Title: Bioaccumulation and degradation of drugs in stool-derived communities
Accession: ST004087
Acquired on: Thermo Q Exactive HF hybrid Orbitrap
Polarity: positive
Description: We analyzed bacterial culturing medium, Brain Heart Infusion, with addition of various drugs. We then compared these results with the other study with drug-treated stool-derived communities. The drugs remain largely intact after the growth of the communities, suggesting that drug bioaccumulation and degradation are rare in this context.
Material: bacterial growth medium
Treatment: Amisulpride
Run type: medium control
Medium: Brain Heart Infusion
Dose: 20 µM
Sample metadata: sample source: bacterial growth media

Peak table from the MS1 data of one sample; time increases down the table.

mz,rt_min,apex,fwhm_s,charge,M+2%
154.086,1.54,2.8e6,8,1,-
229.122,1.54,9.8e5,6,-,-
426.191,1.54,8.0e5,6,-,-
287.164,1.54,6.7e5,5,-,-
154.050,1.54,3.7e5,5,-,-
104.107,1.55,4.2e6,2,-,-
290.153,1.55,1.7e6,8,1,-
181.097,1.55,1.6e6,8,1,-
150.091,1.55,6.9e5,15,-,-
134.097,1.55,4.9e5,7,-,-
558.292,1.55,4.1e5,9,-,-
228.196,1.55,3.9e5,20,-,-
61.273,1.55,3.8e5,7,-,-
268.149,1.55,3.6e5,9,-,-
256.118,1.55,3.5e5,8,-,-
130.086,1.55,3.8e6,9,1,-
191.049,1.55,3.0e6,6,1,5
154.098,1.55,1.7e6,6,1,-
332.200,1.55,8.9e5,5,-,-
130.123,1.55,8.2e5,7,-,-
202.180,1.55,4.3e5,18,-,-
71.086,1.55,4.3e5,8,-,-
174.076,1.55,3.4e5,5,-,-
230.048,1.56,1.3e6,7,1,-
305.153,1.56,5.9e5,3,-,-
224.996,1.56,3.9e5,7,-,-
235.108,1.56,3.9e5,6,-,-
267.145,1.57,2.6e6,9,-,-
145.076,1.57,1.5e6,5,-,-
366.185,1.57,9.6e5,3,1,-
269.161,1.57,3.7e5,5,-,-
433.176,1.57,3.6e5,6,-,-
342.148,1.57,3.6e6,6,1,-
121.076,1.57,1.8e6,5,1,-
225.123,1.57,9.4e5,25,-,-
138.091,1.57,7.9e5,7,-,-
239.175,1.57,6.4e5,15,-,-
273.124,1.57,5.0e5,6,-,-
237.160,1.58,1.6e6,8,1,-
94.066,1.59,4.3e6,2,1,-
319.118,1.59,3.5e6,4,1,-
98.097,1.59,1.5e6,7,-,-
101.108,1.59,1.0e6,7,-,-
192.150,1.59,3.6e5,8,-,-
380.150,1.60,1.3e6,3,-,-
144.102,1.60,9.0e5,10,-,-
259.144,1.60,6.9e5,13,1,-
361.173,1.60,6.1e5,2,-,-
230.140,1.60,5.5e5,32,-,-
195.123,1.60,4.1e5,33,-,-
94.065,1.60,4.5e6,5,1,-
623.340,1.60,7.4e5,7,1,-
136.050,1.60,6.6e5,3,-,-
88.076,1.60,6.0e5,22,-,-
373.245,1.60,5.5e5,5,-,-
215.995,1.60,4.4e5,5,-,-
148.097,1.61,3.4e6,9,1,-
136.055,1.61,2.1e6,2,-,-
211.108,1.61,1.9e6,4,1,-
158.154,1.61,5.8e5,46,-,-
141.102,1.62,2.6e6,7,1,-
463.241,1.62,2.2e6,4,1,-
140.082,1.62,2.1e6,6,-,-
136.090,1.62,2.0e6,4,-,-
195.149,1.62,1.6e6,7,-,-
136.034,1.62,1.6e6,5,-,-
257.128,1.62,1.1e6,6,-,-
209.129,1.62,9.8e5,9,-,-
271.166,1.62,8.7e5,11,-,-
107.071,1.62,8.2e5,101,-,-
374.174,1.62,7.9e5,7,-,-
417.096,1.62,7.3e5,4,-,-
228.134,1.62,6.9e5,8,-,-
235.987,1.62,6.7e5,5,-,-
345.214,1.62,6.4e5,6,-,-
439.255,1.62,6.2e5,7,-,-
248.113,1.62,5.8e5,9,-,-
185.092,1.62,5.7e5,8,-,-
224.012,1.62,4.7e5,13,-,-
204.087,1.62,4.7e5,9,-,-
250.129,1.62,4.7e5,7,-,-
374.229,1.62,4.5e5,11,-,-
236.164,1.62,4.2e5,4,-,-
383.168,1.62,3.6e5,5,-,-
199.144,1.62,3.4e5,6,-,-
449.276,1.62,3.4e5,5,-,-
60.045,1.62,3.4e6,17,-,-
570.313,1.62,1.3e6,4,1,-
232.145,1.62,8.6e5,7,1,-
284.161,1.63,9.4e5,5,-,-
60.783,1.63,6.4e5,5,-,-
60.784,1.63,4.6e5,5,-,-
592.295,1.63,4.2e5,4,-,-
523.217,1.63,4.0e5,2,-,-
244.131,1.63,3.9e5,5,-,-
507.243,1.64,1.3e6,4,1,-
338.080,1.64,1.2e6,7,-,-
360.213,1.64,8.3e5,5,-,-
155.118,1.64,7.6e5,6,-,-
539.180,1.64,5.6e5,5,1,-
288.192,1.64,5.1e5,7,-,-
316.150,1.64,4.4e5,7,-,-
536.308,1.64,4.4e5,7,-,-
188.165,1.64,4.2e5,9,-,-
149.023,1.64,4.2e5,32,-,-
379.107,1.64,4.1e5,5,-,-
350.169,1.64,3.9e5,17,-,-
139.963,1.64,3.8e5,13,-,-
166.073,1.64,3.7e5,5,-,-
315.145,1.64,1.2e6,7,-,-
119.035,1.64,9.4e5,8,-,-
364.223,1.64,6.2e5,4,-,-
287.070,1.64,5.5e5,5,-,-
384.085,1.64,5.2e5,7,-,-
98.072,1.64,3.6e5,13,-,-
354.134,1.65,3.4e6,3,1,-
195.113,1.65,2.0e6,5,1,-
165.102,1.65,1.5e6,7,-,-
227.150,1.65,1.3e6,5,-,-
428.214,1.65,1.2e6,3,-,-
277.013,1.65,1.0e6,5,-,-
116.107,1.65,6.9e5,9,-,-
115.087,1.65,6.4e5,6,-,-
103.055,1.65,6.2e5,5,-,-
158.093,1.65,6.2e5,4,-,-
265.117,1.65,5.7e5,7,-,-
136.508,1.65,5.5e5,5,-,-
135.618,1.65,5.1e5,3,-,-
245.139,1.65,5.0e5,5,-,-
146.096,1.65,4.5e5,2,-,-
117.066,1.65,4.5e5,5,-,-
247.075,1.65,4.1e5,3,-,-
331.224,1.65,3.9e5,2,-,-
293.147,1.65,3.6e5,3,-,-
315.170,1.65,3.6e5,9,-,-
176.107,1.65,3.6e5,5,-,-
222.113,1.66,4.8e6,6,1,-
118.065,1.66,2.8e6,36,-,-
155.082,1.66,2.7e6,6,-,-
212.128,1.66,1.4e6,9,-,-
211.144,1.66,1.1e6,12,-,-
171.113,1.66,1.1e6,6,-,-
217.118,1.66,1.1e6,8,-,-
264.138,1.66,9.8e5,4,-,-
179.118,1.66,9.8e5,7,-,-
340.169,1.66,8.4e5,2,-,-
343.059,1.66,7.4e5,8,-,-
275.160,1.66,6.9e5,7,-,-
376.187,1.66,6.0e5,6,1,-
181.988,1.66,5.9e5,13,-,-
457.266,1.66,5.7e5,6,-,-
99.056,1.66,5.6e5,5,-,-
538.323,1.66,4.2e5,6,-,-
302.171,1.66,4.2e5,13,-,-
202.144,1.66,4.1e5,10,-,-
168.102,1.66,3.5e5,5,-,-
186.087,1.66,4.8e6,4,1,-
241.062,1.66,9.4e5,3,-,-
285.144,1.66,6.3e5,4,-,-
541.123,1.66,5.8e5,3,-,-
415.198,1.66,5.3e5,4,-,-
244.118,1.66,3.8e5,7,-,-
148.087,1.66,3.4e5,8,-,-
379.173,1.67,2.4e6,2,1,-
169.061,1.67,2.1e6,4,-,-
258.135,1.67,1.4e6,2,-,-
113.108,1.67,9.1e5,7,-,-
147.113,1.67,4.2e5,5,-,-
159.028,1.68,4.4e6,3,-,-
111.056,1.68,3.5e6,15,-,-
97.076,1.68,3.4e6,6,-,-
229.118,1.68,2.3e6,7,-,-
192.159,1.68,1.3e6,6,-,-
175.002,1.68,1.1e6,4,-,-
170.093,1.68,8.3e5,5,-,-
216.102,1.68,6.5e5,4,-,-
340.023,1.68,6.0e5,4,-,-
377.101,1.68,5.6e5,2,-,-
253.155,1.68,5.6e5,5,-,-
281.033,1.68,5.3e5,4,-,-
355.118,1.68,4.9e5,2,-,-
146.081,1.68,4.1e5,4,-,-
381.050,1.68,4.1e5,2,-,-
74.061,1.68,3.6e5,13,-,-
221.128,1.68,3.5e5,8,-,-
211.090,1.68,3.4e5,5,-,-
60.045,1.68,4.2e6,4,-,-
273.084,1.68,3.9e6,3,1,-
138.043,1.68,2.7e6,4,-,-
278.114,1.68,2.6e6,4,-,-
113.035,1.68,2.2e6,4,-,-
213.123,1.68,1.5e6,11,-,-
345.002,1.68,1.3e6,3,-,-
295.066,1.68,1.3e6,3,-,-
128.082,1.68,1.1e6,4,-,-
225.160,1.68,9.5e5,7,-,-
245.077,1.68,8.2e5,4,-,-
267.170,1.68,7.5e5,7,-,-
175.119,1.68,6.6e5,6,-,-
189.114,1.68,5.9e5,6,-,-
